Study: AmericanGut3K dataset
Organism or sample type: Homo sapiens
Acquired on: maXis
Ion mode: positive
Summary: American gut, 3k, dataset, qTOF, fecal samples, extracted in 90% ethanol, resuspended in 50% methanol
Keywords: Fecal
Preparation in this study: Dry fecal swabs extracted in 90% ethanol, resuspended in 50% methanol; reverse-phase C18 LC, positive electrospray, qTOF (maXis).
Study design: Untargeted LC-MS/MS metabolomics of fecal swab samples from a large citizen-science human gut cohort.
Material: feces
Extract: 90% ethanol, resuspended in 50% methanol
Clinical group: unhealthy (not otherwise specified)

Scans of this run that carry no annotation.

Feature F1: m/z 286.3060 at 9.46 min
MZ: 83.0860, 85.1010, 86.0921, 97.0993, 168.0400, 175.0593, 225.0156, 269.1125, 284.3385, 286.3087
Height: 64, 84, 80, 52, 46, 72, 44, 32, 116, 999

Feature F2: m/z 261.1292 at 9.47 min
MZ: 148.0727, 162.1356, 174.0533, 175.0616, 188.0958, 216.1214, 245.1512, 259.1143, 261.1271
Height: 131, 95, 75, 101, 48, 57, 60, 78, 999

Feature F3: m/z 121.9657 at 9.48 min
MZ: 121.9644, 121.9938, 122.0718, 122.0965
Height: 999, 71, 110, 180

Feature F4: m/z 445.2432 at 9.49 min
MZ: 122.9343, 147.0163, 165.0890, 167.0484, 261.1289, 345.2702, 399.2291, 443.2948, 443.3328, 445.2440
Height: 84, 54, 94, 84, 59, 74, 153, 330, 999, 777

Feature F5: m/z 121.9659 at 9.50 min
MZ: 98.9477, 121.9658
Height: 30, 999

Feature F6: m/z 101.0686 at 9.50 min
MZ: 100.0558, 100.0730, 101.0701
Height: 71, 244, 999

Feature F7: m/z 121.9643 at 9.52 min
MZ: 98.9485, 108.9457, 121.9642
Height: 47, 80, 999

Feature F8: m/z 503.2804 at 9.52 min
MZ: 133.0881, 168.0442, 168.0768, 252.2431, 268.3036, 342.2060, 457.2725, 501.2984, 501.3855, 503.2861
Height: 99, 112, 92, 85, 126, 85, 116, 187, 112, 999

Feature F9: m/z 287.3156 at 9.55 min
MZ: 85.1020, 153.0626, 166.1002, 219.1221, 244.1164, 253.9766, 285.3363
Height: 999, 489, 489, 408, 387, 387, 469

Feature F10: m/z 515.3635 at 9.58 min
MZ: 89.0581, 96.0779, 198.8793, 203.0693, 215.1246, 349.2148, 422.3496, 512.4728, 513.5074, 515.3565
Height: 90, 77, 112, 84, 80, 87, 112, 67, 167, 999

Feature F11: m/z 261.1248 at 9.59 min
MZ: 146.0609, 179.1056
Height: 999, 953

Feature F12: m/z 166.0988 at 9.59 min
MZ: 83.0588, 84.0442, 111.0942, 121.0708, 124.0523, 124.0858, 124.1487, 125.0720, 148.0885, 166.0965
Height: 51, 91, 54, 99, 70, 945, 97, 49, 78, 999

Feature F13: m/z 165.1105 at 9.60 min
MZ: 107.0570, 120.1003, 121.0759, 124.0852, 125.0825, 149.0743, 165.1109
Height: 54, 79, 49, 617, 168, 74, 999

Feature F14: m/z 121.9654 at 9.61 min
MZ: 121.9331, 121.9654, 122.0716, 122.0955
Height: 43, 999, 208, 78

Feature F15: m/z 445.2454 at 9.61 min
MZ: 93.0684, 187.0287, 203.0854, 207.0979, 443.1537, 443.1896, 443.2687, 443.2957, 443.3406, 445.2401
Height: 98, 95, 72, 108, 163, 78, 137, 401, 248, 999

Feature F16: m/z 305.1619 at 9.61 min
MZ: 132.0566, 212.2350, 241.0423, 305.1578
Height: 46, 38, 38, 999

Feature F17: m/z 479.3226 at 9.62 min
MZ: 89.0584, 167.0746, 171.0340, 267.1647, 309.1407, 311.1285, 338.3461, 435.2520, 477.5270, 479.3248
Height: 999, 362, 463, 290, 376, 376, 622, 275, 275, 956

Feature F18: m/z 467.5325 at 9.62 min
MZ: 85.1011, 136.1210, 159.1027, 300.2661, 348.2188, 449.2542, 464.2975, 465.2207, 465.5191, 467.5391
Height: 135, 94, 101, 101, 98, 98, 83, 113, 94, 999

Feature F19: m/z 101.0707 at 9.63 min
MZ: 100.0687, 100.1109, 101.0699, 101.1062
Height: 44, 33, 999, 38

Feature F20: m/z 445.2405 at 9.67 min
MZ: 117.0888, 147.1187, 167.0705, 311.2119, 357.1935, 399.2375, 443.2487, 443.3037, 443.3389, 445.2388
Height: 103, 97, 91, 97, 84, 262, 107, 255, 246, 999

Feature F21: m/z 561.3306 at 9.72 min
MZ: 233.1877, 282.2761, 338.3389, 394.2703, 516.3113, 559.1237, 559.3788, 559.5095, 559.5807, 561.3289
Height: 100, 116, 100, 108, 95, 95, 999, 165, 186, 778

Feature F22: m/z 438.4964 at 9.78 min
MZ: 89.0586, 98.9836, 100.9905, 109.0996, 110.9210, 214.2472, 227.2000, 279.1059, 369.0157, 438.5027
Height: 16, 102, 23, 16, 13, 17, 13, 17, 17, 999

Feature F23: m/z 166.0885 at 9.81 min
MZ: 83.0587, 84.0461, 85.0433, 124.0857, 125.0693, 125.0893, 148.0839
Height: 77, 200, 47, 999, 115, 85, 66

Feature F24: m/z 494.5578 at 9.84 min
MZ: 158.9572, 167.0698, 177.1073, 187.0307, 200.2031, 375.2133, 438.5175, 453.3287, 454.3398, 492.5471
Height: 500, 284, 307, 284, 284, 318, 397, 738, 999, 432

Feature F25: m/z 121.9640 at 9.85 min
MZ: 103.9571, 121.9652
Height: 21, 999

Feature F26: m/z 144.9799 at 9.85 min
MZ: 103.9545, 121.9649, 123.9626, 131.9606, 144.9817
Height: 12, 999, 26, 120, 314

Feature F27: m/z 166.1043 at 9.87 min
MZ: 80.9492, 84.0369, 108.0573, 109.0748, 123.0750, 124.0087, 124.0856, 125.0755, 148.0847, 150.0525
Height: 61, 47, 47, 37, 51, 37, 999, 106, 97, 65

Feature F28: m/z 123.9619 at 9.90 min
MZ: 83.0619, 123.9634
Height: 80, 999

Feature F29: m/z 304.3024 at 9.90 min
MZ: 87.0048, 87.9834, 104.0080, 151.0127, 170.0278, 211.2067, 302.3038, 304.3021
Height: 323, 262, 161, 192, 172, 242, 373, 999

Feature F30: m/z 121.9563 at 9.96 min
MZ: 97.3903, 98.9481
Height: 999, 221
